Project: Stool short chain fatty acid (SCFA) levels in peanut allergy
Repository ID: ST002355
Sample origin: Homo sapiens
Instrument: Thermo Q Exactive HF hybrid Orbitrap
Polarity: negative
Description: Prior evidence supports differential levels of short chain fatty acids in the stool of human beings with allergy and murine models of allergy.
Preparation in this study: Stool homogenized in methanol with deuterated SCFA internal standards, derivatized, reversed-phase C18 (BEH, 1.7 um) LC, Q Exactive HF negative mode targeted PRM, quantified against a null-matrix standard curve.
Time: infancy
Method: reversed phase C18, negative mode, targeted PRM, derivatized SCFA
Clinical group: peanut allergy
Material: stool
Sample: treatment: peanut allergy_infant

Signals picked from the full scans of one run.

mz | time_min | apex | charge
401.171 | 5.81 | 2.4e4 | -
294.943 | 5.81 | 1.1e4 | -
165.055 | 5.81 | 8.8e3 | -
239.015 | 5.81 | 8.6e3 | -
363.870 | 5.81 | 8.3e3 | -
286.913 | 5.81 | 7.5e3 | -
458.863 | 5.81 | 7.2e3 | -
154.918 | 5.82 | 1.6e4 | -
250.145 | 5.82 | 1.5e4 | -
191.931 | 5.82 | 1.4e4 | -
424.819 | 5.82 | 9.4e3 | -
152.925 | 5.82 | 8.7e3 | -
254.942 | 5.82 | 7.4e3 | -
267.887 | 5.82 | 5.9e3 | -
182.921 | 5.82 | 1.2e4 | -
190.888 | 5.82 | 1.2e4 | -
464.879 | 5.82 | 7.0e3 | -
177.952 | 5.82 | 6.6e3 | -
492.806 | 5.82 | 6.3e3 | -
291.952 | 5.83 | 5.4e3 | -
287.913 | 5.83 | 6.7e3 | -
214.892 | 5.84 | 1.4e4 | -
375.844 | 5.84 | 1.3e4 | -
154.014 | 5.84 | 5.5e3 | -
194.966 | 5.84 | 5.4e3 | -
411.882 | 5.84 | 5.2e3 | -
185.916 | 5.84 | 4.8e3 | -
241.883 | 5.84 | 2.3e4 | -
237.908 | 5.84 | 8.5e3 | -
352.873 | 5.84 | 7.8e3 | -
231.871 | 5.84 | 5.7e3 | -
198.922 | 5.84 | 5.7e3 | -
264.910 | 5.84 | 5.4e3 | -
176.817 | 5.85 | 2.6e4 | -
292.987 | 5.85 | 1.6e4 | -
301.031 | 5.85 | 9.5e3 | -
362.942 | 5.85 | 9.2e3 | -
376.904 | 5.85 | 8.0e3 | -
414.890 | 5.85 | 6.5e3 | -
166.014 | 5.85 | 6.5e3 | -
199.899 | 5.85 | 1.1e4 | -
255.922 | 5.85 | 1.0e4 | -
417.926 | 5.85 | 9.1e3 | -
273.924 | 5.85 | 8.4e3 | -
270.949 | 5.85 | 6.4e3 | -
186.934 | 5.85 | 5.7e3 | -
369.861 | 5.86 | 1.3e4 | -
240.925 | 5.86 | 5.6e3 | -
321.904 | 5.86 | 1.1e4 | -
180.812 | 5.86 | 8.4e3 | -
339.909 | 5.86 | 8.3e3 | -
163.897 | 5.86 | 7.3e3 | -
342.825 | 5.86 | 6.2e3 | -
326.100 | 5.86 | 5.7e3 | -
192.932 | 5.86 | 5.2e3 | -
174.996 | 5.87 | 2.6e4 | -
217.865 | 5.87 | 1.5e4 | -
248.887 | 5.87 | 1.5e4 | -
235.991 | 5.87 | 1.3e4 | -
456.862 | 5.87 | 1.1e4 | -
275.906 | 5.87 | 1.1e4 | -
320.904 | 5.87 | 9.8e3 | -
224.913 | 5.87 | 7.7e3 | -
216.967 | 5.87 | 7.2e3 | -
166.943 | 5.87 | 7.0e3 | -
222.906 | 5.87 | 6.4e3 | -
249.030 | 5.87 | 5.3e3 | -
160.915 | 5.87 | 5.2e3 | -
193.926 | 5.87 | 4.9e3 | -
222.919 | 5.87 | 4.7e3 | -
197.923 | 5.87 | 9.1e3 | -
316.906 | 5.87 | 9.0e3 | -
180.813 | 5.87 | 7.5e3 | -
354.896 | 5.87 | 7.4e3 | -
256.937 | 5.87 | 6.4e3 | -
160.841 | 5.87 | 6.2e3 | -
174.933 | 5.87 | 5.8e3 | -
421.843 | 5.87 | 5.7e3 | -
224.883 | 5.87 | 5.6e3 | -
276.980 | 5.87 | 5.1e3 | -
292.871 | 5.87 | 4.7e3 | -
154.927 | 5.87 | 4.7e3 | -
182.921 | 5.87 | 1.5e4 | -
245.161 | 5.87 | 9.8e3 | -
411.855 | 5.87 | 6.1e3 | -
186.888 | 5.87 | 4.8e3 | -
207.976 | 5.87 | 4.7e3 | -
244.960 | 5.88 | 5.8e3 | -
222.088 | 5.88 | 5.2e3 | -
416.847 | 5.88 | 4.7e3 | -
252.099 | 5.88 | 2.1e4 | -
392.870 | 5.88 | 7.5e3 | -
318.876 | 5.88 | 5.0e3 | -
369.922 | 5.89 | 5.5e3 | -
265.890 | 5.89 | 1.7e4 | -
365.889 | 5.89 | 1.6e4 | -
207.836 | 5.89 | 1.3e4 | -
199.899 | 5.89 | 1.1e4 | -
223.902 | 5.89 | 8.6e3 | -
164.895 | 5.89 | 6.7e3 | -
235.962 | 5.89 | 5.7e3 | -
187.873 | 5.89 | 5.1e3 | -
166.907 | 5.90 | 1.2e4 | -
390.893 | 5.90 | 6.1e3 | -
377.858 | 5.90 | 6.1e3 | -
334.881 | 5.90 | 5.9e3 | -
163.039 | 5.90 | 5.1e3 | -
166.014 | 5.90 | 5.6e3 | -
481.877 | 5.90 | 5.5e3 | -
324.909 | 5.90 | 5.4e3 | -
355.894 | 5.90 | 5.3e3 | -
272.945 | 5.91 | 5.6e3 | -
296.883 | 5.91 | 5.2e3 | -
308.912 | 5.91 | 5.1e3 | -
207.984 | 5.91 | 6.5e3 | -
192.971 | 5.92 | 8.5e3 | -
169.086 | 5.92 | 4.9e3 | -
274.961 | 5.92 | 5.8e3 | -
174.915 | 5.93 | 2.0e4 | -
237.956 | 5.93 | 4.8e3 | -
215.926 | 5.93 | 4.7e3 | -
240.903 | 5.93 | 4.7e3 | -
215.868 | 5.94 | 2.4e4 | -
351.901 | 5.94 | 8.1e3 | -
162.838 | 5.94 | 5.7e3 | -
196.944 | 5.94 | 5.4e3 | -
166.014 | 5.94 | 7.1e3 | -
199.899 | 5.95 | 1.1e4 | -
158.014 | 5.95 | 6.1e3 | -
236.912 | 5.95 | 6.0e3 | -
193.932 | 5.95 | 5.8e3 | -
277.907 | 5.95 | 4.7e3 | -
154.946 | 5.95 | 4.7e3 | -
200.997 | 5.96 | 2.2e4 | -
416.242 | 5.97 | 1.7e4 | -
298.888 | 5.97 | 6.1e3 | -
291.074 | 5.97 | 6.1e3 | -
174.914 | 5.97 | 2.3e4 | -
174.996 | 5.97 | 2.0e4 | -
180.930 | 5.97 | 1.2e4 | -
235.862 | 5.97 | 1.2e4 | -
479.238 | 5.97 | 7.7e3 | -
462.248 | 5.97 | 6.0e3 | -
363.889 | 5.97 | 4.9e3 | -
265.928 | 5.97 | 4.5e3 | -
399.920 | 5.97 | 1.6e4 | -
402.899 | 5.97 | 8.6e3 | -
207.878 | 5.97 | 6.0e3 | -
154.898 | 5.98 | 1.0e4 | -
194.966 | 5.98 | 5.5e3 | -
237.908 | 5.98 | 5.1e3 | -
423.843 | 5.98 | 5.1e3 | -
293.126 | 5.98 | 1.7e4 | -
239.935 | 5.98 | 5.1e3 | -
303.932 | 5.98 | 4.9e3 | -
475.861 | 5.98 | 4.8e3 | -
324.943 | 5.99 | 7.2e3 | -
155.873 | 5.99 | 5.6e3 | -
359.853 | 5.99 | 4.8e3 | -
277.877 | 5.99 | 1.2e4 | -
156.894 | 5.99 | 9.0e3 | -
243.011 | 5.99 | 7.3e3 | -
382.912 | 5.99 | 4.6e3 | -
155.071 | 5.99 | 4.6e3 | -
182.921 | 6.00 | 1.5e4 | -
199.899 | 6.00 | 1.3e4 | -
181.016 | 6.00 | 1.2e4 | -
235.990 | 6.00 | 1.2e4 | -
171.019 | 6.00 | 1.0e4 | -
356.122 | 6.00 | 8.5e3 | -
192.932 | 6.00 | 5.4e3 | -
232.945 | 6.00 | 1.2e4 | -
271.925 | 6.00 | 8.1e3 | -
259.920 | 6.00 | 5.9e3 | -
288.915 | 6.00 | 5.1e3 | -
433.837 | 6.00 | 4.9e3 | -
380.923 | 6.00 | 4.8e3 | -
411.855 | 6.01 | 6.4e3 | -
264.910 | 6.01 | 4.6e3 | -
196.944 | 6.01 | 4.6e3 | -
166.926 | 6.01 | 1.5e4 | -
205.839 | 6.01 | 1.5e4 | -
373.906 | 6.01 | 9.9e3 | -
198.922 | 6.01 | 5.6e3 | -
468.897 | 6.01 | 4.9e3 | -
250.884 | 6.01 | 4.7e3 | -
318.875 | 6.02 | 4.6e3 | -
220.913 | 6.02 | 6.1e3 | -
441.893 | 6.02 | 5.0e3 | -
230.887 | 6.02 | 9.7e3 | -
419.889 | 6.02 | 5.0e3 | -
197.043 | 6.03 | 4.6e3 | -
199.899 | 6.04 | 9.6e3 | -
249.919 | 6.04 | 8.0e3 | -
183.913 | 6.04 | 5.1e3 | -
298.888 | 6.04 | 5.1e3 | -
308.912 | 6.04 | 4.8e3 | -
240.925 | 6.04 | 5.7e3 | -
292.871 | 6.04 | 5.0e3 | -
164.046 | 6.05 | 7.2e3 | -
267.887 | 6.05 | 5.9e3 | -
191.107 | 6.05 | 5.5e3 | -
433.838 | 6.05 | 5.0e3 | -
207.051 | 6.05 | 4.7e3 | -
267.848 | 6.06 | 6.2e3 | -
327.974 | 6.07 | 2.1e4 | -
180.929 | 6.07 | 1.2e4 | -
237.956 | 6.07 | 5.4e3 | -
363.889 | 6.07 | 5.0e3 | -
158.892 | 6.07 | 4.6e3 | -
153.981 | 6.07 | 4.5e3 | -
322.887 | 6.07 | 1.8e4 | -
196.922 | 6.07 | 9.4e3 | -
333.895 | 6.07 | 7.8e3 | -
248.891 | 6.07 | 5.4e3 | -
215.010 | 6.08 | 2.4e4 | -
182.921 | 6.08 | 1.4e4 | -
240.994 | 6.08 | 7.2e3 | -
315.864 | 6.08 | 6.8e3 | -
207.878 | 6.08 | 6.4e3 | -
384.216 | 6.08 | 5.9e3 | -
179.034 | 6.08 | 5.8e3 | -
347.137 | 6.08 | 5.5e3 | -
434.874 | 6.08 | 5.4e3 | -
276.980 | 6.08 | 5.4e3 | -
186.934 | 6.08 | 4.6e3 | -
174.914 | 6.08 | 2.5e4 | -
235.861 | 6.08 | 1.3e4 | -
314.082 | 6.08 | 7.8e3 | -
468.897 | 6.08 | 5.9e3 | -
272.945 | 6.08 | 5.7e3 | -
345.865 | 6.08 | 5.2e3 | -
318.875 | 6.08 | 4.9e3 | -
193.050 | 6.08 | 4.9e3 | -
284.142 | 6.09 | 1.8e4 | -
174.998 | 6.09 | 1.2e4 | -
266.079 | 6.09 | 1.8e4 | -
261.135 | 6.09 | 8.0e3 | -
207.976 | 6.09 | 5.1e3 | -
296.883 | 6.09 | 4.6e3 | -
287.913 | 6.10 | 6.0e3 | -
283.930 | 6.10 | 5.9e3 | -
281.855 | 6.10 | 4.9e3 | -
199.899 | 6.11 | 1.2e4 | -
225.916 | 6.11 | 7.3e3 | -
301.942 | 6.11 | 6.4e3 | -
155.873 | 6.11 | 5.1e3 | -
319.890 | 6.11 | 4.7e3 | -
341.906 | 6.11 | 4.7e3 | -
153.996 | 6.11 | 1.4e4 | -
196.947 | 6.11 | 9.1e3 | -
243.011 | 6.11 | 7.3e3 | -
171.940 | 6.11 | 7.2e3 | -
189.889 | 6.11 | 5.3e3 | -
453.927 | 6.11 | 4.8e3 | -
423.844 | 6.11 | 4.7e3 | -
174.996 | 6.12 | 2.6e4 | -
182.921 | 6.12 | 1.5e4 | -
235.991 | 6.12 | 1.3e4 | -
181.016 | 6.12 | 1.2e4 | -
328.895 | 6.12 | 1.1e4 | -
160.892 | 6.12 | 9.3e3 | -
230.900 | 6.12 | 8.1e3 | -
366.888 | 6.12 | 6.8e3 | -
207.984 | 6.12 | 6.2e3 | -
244.888 | 6.12 | 6.2e3 | -
168.906 | 6.12 | 5.7e3 | -
288.915 | 6.12 | 5.4e3 | -
163.039 | 6.12 | 5.3e3 | -
342.106 | 6.12 | 1.4e4 | -
249.905 | 6.12 | 8.0e3 | -
489.830 | 6.12 | 5.9e3 | -
315.087 | 6.12 | 5.2e3 | -
158.014 | 6.12 | 4.6e3 | -
415.867 | 6.12 | 7.8e3 | -
180.813 | 6.13 | 7.0e3 | -
178.994 | 6.13 | 6.4e3 | -
186.933 | 6.14 | 5.7e3 | -
198.922 | 6.14 | 4.6e3 | -
174.915 | 6.14 | 2.3e4 | -
235.862 | 6.14 | 1.2e4 | -
180.929 | 6.14 | 1.1e4 | -
239.935 | 6.14 | 4.5e3 | -
292.871 | 6.15 | 6.0e3 | -
295.906 | 6.15 | 5.1e3 | -
344.980 | 6.15 | 4.7e3 | -
248.891 | 6.15 | 4.6e3 | -
156.915 | 6.16 | 5.8e3 | -
184.950 | 6.16 | 4.6e3 | -
237.956 | 6.16 | 4.8e3 | -
232.998 | 6.16 | 8.2e3 | -
433.837 | 6.16 | 5.2e3 | -
369.922 | 6.16 | 4.8e3 | -
165.930 | 6.16 | 4.7e3 | -
185.916 | 6.17 | 6.1e3 | -
241.892 | 6.17 | 5.1e3 | -
441.893 | 6.17 | 4.8e3 | -
193.932 | 6.17 | 5.4e3 | -
365.903 | 6.17 | 4.9e3 | -
422.946 | 6.18 | 5.5e3 | -
406.092 | 6.18 | 1.8e4 | -
389.102 | 6.18 | 1.6e4 | -
241.102 | 6.18 | 1.3e4 | -
384.110 | 6.18 | 8.1e3 | -
194.966 | 6.18 | 6.5e3 | -
261.893 | 6.18 | 5.9e3 | -
423.008 | 6.19 | 1.3e4 | -
224.883 | 6.19 | 6.2e3 | -
259.920 | 6.19 | 5.7e3 | -
160.915 | 6.19 | 5.2e3 | -
171.066 | 6.19 | 2.7e4 | -
293.885 | 6.19 | 1.5e4 | -
199.899 | 6.19 | 1.2e4 | -
273.919 | 6.19 | 1.1e4 | -
167.071 | 6.19 | 5.0e3 | -
228.994 | 6.19 | 4.9e3 | -
182.921 | 6.20 | 1.3e4 | -
244.960 | 6.20 | 5.7e3 | -
239.054 | 6.20 | 5.2e3 | -
276.980 | 6.20 | 4.9e3 | -
295.051 | 6.20 | 2.1e4 | -
407.206 | 6.20 | 7.6e3 | -
242.875 | 6.20 | 6.7e3 | -
238.083 | 6.21 | 2.0e4 | -
333.895 | 6.21 | 6.0e3 | -
481.877 | 6.21 | 4.9e3 | -
380.923 | 6.22 | 5.9e3 | -
198.922 | 6.22 | 4.8e3 | -
240.925 | 6.22 | 4.7e3 | -
355.957 | 6.23 | 1.6e4 | -
365.889 | 6.23 | 1.1e4 | -
382.912 | 6.23 | 6.4e3 | -
174.997 | 6.23 | 2.6e4 | -
353.959 | 6.23 | 2.3e4 | -
235.991 | 6.23 | 1.3e4 | -
325.056 | 6.23 | 8.2e3 | -
151.039 | 6.23 | 7.3e3 | -
243.011 | 6.23 | 7.2e3 | -
354.967 | 6.23 | 6.7e3 | -
258.065 | 6.23 | 5.4e3 | -
226.111 | 6.23 | 4.8e3 | -
320.064 | 6.24 | 1.4e4 | -
181.016 | 6.24 | 1.2e4 | -
171.019 | 6.24 | 7.3e3 | -
468.897 | 6.24 | 6.8e3 | -
356.965 | 6.24 | 5.9e3 | -
392.847 | 6.24 | 5.8e3 | -
216.937 | 6.24 | 5.5e3 | -
300.920 | 6.24 | 4.9e3 | -
158.892 | 6.24 | 5.5e3 | -
237.908 | 6.24 | 5.3e3 | -
197.043 | 6.24 | 4.9e3 | -
155.873 | 6.24 | 4.6e3 | -
267.848 | 6.25 | 4.8e3 | -
187.873 | 6.25 | 4.7e3 | -
279.955 | 6.26 | 1.3e4 | -
369.906 | 6.26 | 1.2e4 | -
199.899 | 6.26 | 1.0e4 | -
263.150 | 6.26 | 9.6e3 | -
199.002 | 6.26 | 8.2e3 | -
339.912 | 6.26 | 7.2e3 | -
264.910 | 6.26 | 5.0e3 | -
219.950 | 6.26 | 4.6e3 | -
162.982 | 6.26 | 4.6e3 | -
318.875 | 6.26 | 5.8e3 | -
410.813 | 6.27 | 4.6e3 | -
174.915 | 6.27 | 1.5e4 | -
180.931 | 6.27 | 7.8e3 | -
220.913 | 6.28 | 5.7e3 | -
191.107 | 6.28 | 5.7e3 | -
441.893 | 6.28 | 5.1e3 | -
182.921 | 6.28 | 1.6e4 | -
336.168 | 6.28 | 8.9e3 | -
475.861 | 6.28 | 6.1e3 | -
222.919 | 6.28 | 5.6e3 | -
324.909 | 6.28 | 5.6e3 | -
460.858 | 6.28 | 5.0e3 | -
377.004 | 6.29 | 9.0e3 | -
239.129 | 6.29 | 7.8e3 | -
155.071 | 6.29 | 5.3e3 | -
154.946 | 6.29 | 4.7e3 | -
346.103 | 6.29 | 1.8e4 | -
199.899 | 6.29 | 8.8e3 | -
162.838 | 6.29 | 5.8e3 | -
303.932 | 6.29 | 4.5e3 | -
392.108 | 6.30 | 2.1e4 | -
375.006 | 6.30 | 1.4e4 | -
324.121 | 6.30 | 1.0e4 | -
284.142 | 6.30 | 8.0e3 | -
302.079 | 6.30 | 6.8e3 | -
322.152 | 6.30 | 6.0e3 | -
274.961 | 6.30 | 4.8e3 | -
362.148 | 6.30 | 4.6e3 | -
482.878 | 6.31 | 5.2e3 | -
365.903 | 6.31 | 5.2e3 | -
190.904 | 6.31 | 5.0e3 | -
354.106 | 6.31 | 4.9e3 | -
342.825 | 6.31 | 4.8e3 | -
271.902 | 6.31 | 4.8e3 | -
216.937 | 6.31 | 4.8e3 | -
